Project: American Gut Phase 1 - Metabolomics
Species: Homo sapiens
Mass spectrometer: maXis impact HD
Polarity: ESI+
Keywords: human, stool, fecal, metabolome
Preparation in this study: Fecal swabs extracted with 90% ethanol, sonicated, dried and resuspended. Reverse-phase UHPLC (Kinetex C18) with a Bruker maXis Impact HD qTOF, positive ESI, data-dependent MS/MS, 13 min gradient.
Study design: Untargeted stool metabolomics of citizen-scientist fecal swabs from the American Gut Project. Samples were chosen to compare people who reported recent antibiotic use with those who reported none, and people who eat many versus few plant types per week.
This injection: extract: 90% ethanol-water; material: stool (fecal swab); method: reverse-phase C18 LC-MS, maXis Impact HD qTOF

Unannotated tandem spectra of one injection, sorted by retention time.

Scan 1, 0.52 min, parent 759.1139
msms = [(121.0641, 17), (122.0663, 4), (138.0902, 36), (242.9649, 3), (243.9370, 3), (245.9298, 3), (248.9788, 4), (285.9011, 4), (293.9121, 3), (296.9390, 5), (311.9468, 3), (438.9908, 6), (455.9845, 8), (475.9997, 4), (500.5375, 5), (548.8681, 3), (612.0511, 4), (622.0281, 100), (623.0208, 15), (626.5840, 4), (653.8471, 4), (739.9507, 4)]

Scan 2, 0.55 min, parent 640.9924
msms = [(227.9856, 55), (254.9151, 47), (268.0979, 49), (345.0546, 45), (347.0071, 75), (352.9946, 39), (358.9606, 53), (386.9975, 55), (413.0034, 39), (434.9836, 39), (456.8756, 47), (456.9775, 39), (522.0094, 75), (523.0083, 53), (525.7820, 67), (558.3447, 59), (579.9334, 45), (582.9641, 49), (583.6330, 51), (602.0160, 71), (602.0386, 92), (640.9986, 100)]

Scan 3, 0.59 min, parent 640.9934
msms = [(182.9858, 28), (228.9104, 26), (247.9323, 26), (271.9269, 49), (320.8978, 27), (328.9944, 29), (366.9054, 23), (373.3536, 30), (428.9389, 31), (481.3807, 25), (491.9384, 50), (510.0061, 23), (521.7638, 22), (532.9551, 27), (542.0198, 21), (550.3231, 27), (558.7841, 25), (577.9216, 22), (582.0135, 25), (602.0190, 39), (617.9973, 30), (641.0004, 100)]

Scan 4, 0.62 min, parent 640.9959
msms = [(221.1008, 39), (280.9778, 41), (316.9533, 39), (331.0933, 41), (358.1366, 34), (373.9584, 34), (374.0032, 31), (405.8830, 39), (422.8725, 44), (455.9810, 33), (465.4912, 46), (474.0983, 31), (492.0213, 43), (519.9952, 46), (526.8420, 33), (539.4562, 59), (561.9930, 31), (581.9933, 36), (583.4594, 36), (588.8955, 36), (602.0275, 100), (603.0093, 39)]

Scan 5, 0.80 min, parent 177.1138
msms = [(115.0732, 29), (119.0481, 100), (128.9490, 32), (131.0012, 24), (137.9660, 26), (149.0073, 23), (154.9383, 30), (159.9655, 24), (167.0268, 41), (168.0206, 29)]

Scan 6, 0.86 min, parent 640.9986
msms = [(208.9776, 9), (248.9064, 9), (252.0562, 10), (264.9556, 9), (308.9485, 12), (309.0083, 11), (311.9458, 10), (350.6844, 9), (357.2277, 9), (413.9728, 9), (435.9450, 8), (442.0068, 9), (502.0053, 13), (512.8968, 7), (542.9352, 9), (565.1990, 11), (582.0140, 17), (601.7614, 8), (602.0164, 33), (632.0038, 13), (637.9864, 13), (641.0037, 100)]

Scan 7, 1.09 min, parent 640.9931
msms = [(192.8916, 72), (248.9138, 33), (273.0612, 40), (289.9986, 42), (342.0096, 33), (347.0340, 32), (399.9612, 33), (443.0862, 37), (450.9283, 33), (463.8812, 32), (474.8224, 40), (538.0167, 72), (543.9622, 33), (570.8600, 52), (582.0176, 85), (588.4443, 32), (602.0352, 100), (603.0205, 35), (604.0349, 32), (611.1656, 37), (622.0529, 50), (638.9147, 50)]

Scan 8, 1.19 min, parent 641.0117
msms = [(167.9426, 23), (190.9756, 22), (230.8539, 19), (270.0155, 22), (333.9344, 20), (335.0338, 27), (356.8416, 34), (373.9655, 28), (433.8577, 21), (443.1826, 24), (488.4252, 22), (501.4473, 19), (502.4478, 21), (503.7050, 20), (524.0833, 20), (538.0291, 25), (540.0098, 20), (562.0186, 25), (582.0293, 20), (602.0260, 100), (622.0523, 22), (639.0369, 27)]

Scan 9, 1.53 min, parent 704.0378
msms = [(175.0312, 6), (245.9422, 6), (302.8952, 7), (328.9426, 7), (329.9596, 9), (393.9601, 7), (414.9554, 6), (453.8504, 6), (591.8517, 6), (591.9822, 7), (602.0065, 18), (602.0566, 18), (622.0388, 8), (632.1202, 7), (643.9020, 14), (644.0134, 100), (645.0109, 18), (666.1401, 8), (675.7890, 7), (677.9965, 9), (685.9821, 8), (690.5329, 7)]

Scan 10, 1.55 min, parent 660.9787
msms = [(202.9957, 25), (358.7936, 41), (383.1348, 27), (421.7630, 33), (439.4959, 38), (458.9896, 25), (498.0031, 36), (499.0787, 22), (501.0102, 25), (533.3837, 29), (558.6932, 30), (575.1555, 22), (580.3186, 27), (599.9967, 27), (602.0188, 38), (634.7959, 29), (641.0010, 100), (651.0261, 34), (651.5204, 33)]

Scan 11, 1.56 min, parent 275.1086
msms = [(150.9326, 12), (171.1172, 10), (213.1132, 11), (230.0001, 9), (231.0767, 6), (233.0652, 9), (252.0877, 7), (259.1244, 22), (271.0453, 7), (273.1140, 17), (275.1101, 100)]

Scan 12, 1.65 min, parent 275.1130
msms = [(118.9886, 3), (134.9414, 6), (135.1083, 6), (157.9434, 4), (216.0528, 5), (227.9869, 3), (231.0898, 8), (236.9496, 5), (247.9469, 6), (275.1091, 100)]
